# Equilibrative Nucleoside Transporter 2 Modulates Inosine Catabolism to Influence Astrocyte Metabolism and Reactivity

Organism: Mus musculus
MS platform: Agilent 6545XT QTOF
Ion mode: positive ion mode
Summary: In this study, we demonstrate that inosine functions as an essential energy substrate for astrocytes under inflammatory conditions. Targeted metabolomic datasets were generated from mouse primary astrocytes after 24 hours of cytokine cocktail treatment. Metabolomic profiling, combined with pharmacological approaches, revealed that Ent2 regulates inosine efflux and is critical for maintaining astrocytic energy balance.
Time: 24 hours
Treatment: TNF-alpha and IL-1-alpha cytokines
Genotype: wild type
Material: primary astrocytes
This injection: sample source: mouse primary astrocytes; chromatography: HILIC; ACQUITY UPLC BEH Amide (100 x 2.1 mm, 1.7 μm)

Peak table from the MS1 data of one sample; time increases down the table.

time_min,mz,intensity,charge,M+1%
7.80,225.131,6.7e2,-,-
7.80,99.099,4.4e2,-,-
7.80,147.168,4.0e2,-,-
7.81,144.102,3.4e2,-,-
7.83,954.738,2.5e2,-,-
7.83,111.080,4.4e2,-,-
7.84,210.196,3.2e2,-,-
7.87,108.080,3.6e2,-,-
7.87,79.054,3.1e2,-,-
7.88,105.954,2.9e2,-,-
7.89,132.076,3.5e2,-,-
7.91,180.997,3.3e2,-,-
7.92,781.788,3.3e2,-,-
7.93,129.102,2.6e2,-,-
7.93,123.054,3.3e2,-,-
7.95,210.196,4.0e2,-,-
7.96,165.054,2.9e2,-,-
7.97,153.091,3.2e2,-,-
7.97,251.982,2.8e2,-,-
7.98,716.475,5.0e2,-,-
7.98,218.185,4.9e2,-,-
7.98,957.405,3.8e2,-,-
7.98,1071.083,2.6e2,-,-
8.00,714.476,8.8e2,-,-
8.00,779.244,7.5e2,-,-
8.00,169.085,5.0e2,-,-
8.00,959.403,2.8e2,-,-
8.01,953.077,8.8e2,-,-
8.02,714.391,4.1e2,-,-
8.02,375.097,3.2e2,-,-
8.02,857.069,3.2e2,-,-
8.03,714.559,1.1e3,-,-
8.03,954.963,1.0e3,-,-
8.03,780.064,5.0e2,-,-
8.03,1224.664,4.9e2,-,-
8.03,1074.581,3.6e2,-,-
8.03,122.096,3.6e2,-,-
8.04,779.336,1.4e3,-,-
8.04,857.270,1.0e3,-,-
8.04,781.608,9.3e2,-,-
8.04,954.740,6.6e2,-,-
8.04,957.182,4.7e2,-,-
8.05,1074.332,5.3e2,-,-
8.05,955.408,5.2e2,-,-
8.05,956.737,4.9e2,-,-
8.05,956.960,4.7e2,-,-
8.06,857.671,8.5e2,-,-
8.06,783.060,3.5e2,-,-
8.06,123.055,2.9e2,-,-
8.07,1071.333,7.9e2,-,-
8.07,781.699,7.4e2,-,-
8.07,1224.523,4.1e2,-,-
8.07,952.965,1.3e3,-,-
8.07,1071.960,5.5e2,-,-
8.07,1224.379,5.2e2,-,-
8.07,1074.080,4.3e2,-,-
8.07,109.064,3.9e2,-,-
8.07,956.626,3.8e2,-,-
8.07,127.074,3.2e2,-,-
8.07,152.070,3.0e2,-,-
8.08,779.883,1.3e3,-,-
8.08,954.851,8.8e2,3,108
8.08,857.169,7.5e2,-,-
8.08,716.641,4.0e2,-,-
8.08,956.516,2.6e2,3,225
8.09,953.189,6.0e2,-,-
8.09,1074.457,5.5e2,-,-
8.09,783.424,4.0e2,-,-
8.09,139.075,3.1e2,-,-
8.09,1074.707,2.4e2,-,-
8.10,857.470,1.3e3,-,-
8.10,857.370,1.1e3,-,-
8.10,781.424,9.1e2,-,-
8.10,781.333,4.6e2,-,-
8.10,659.748,4.4e2,-,-
8.10,957.629,4.0e2,-,-
8.10,783.152,3.1e2,-,-
8.11,714.894,1.1e3,-,-
8.11,1071.584,1.0e3,-,-
8.11,955.297,7.4e2,-,-
8.11,957.294,5.8e2,-,-
8.11,1076.198,2.6e2,-,-
8.12,1071.208,7.1e2,2,119
8.12,1071.835,6.6e2,-,-
8.12,857.871,4.5e2,-,-
8.12,859.469,4.2e2,-,-
8.12,781.517,8.2e2,-,-
8.12,957.518,4.9e2,-,-
8.12,781.881,4.4e2,-,-
8.12,108.080,3.3e2,-,-
8.13,955.074,1.1e3,-,-
8.13,857.771,7.5e2,-,-
8.13,910.275,4.4e2,-,-
8.13,783.060,4.3e2,-,-
8.13,1224.235,3.6e2,-,-
8.13,116.070,3.0e2,-,-
8.14,781.790,5.7e2,-,-
8.14,859.667,4.9e2,-,-
8.14,955.519,4.3e2,-,-
8.14,172.181,3.7e2,-,-
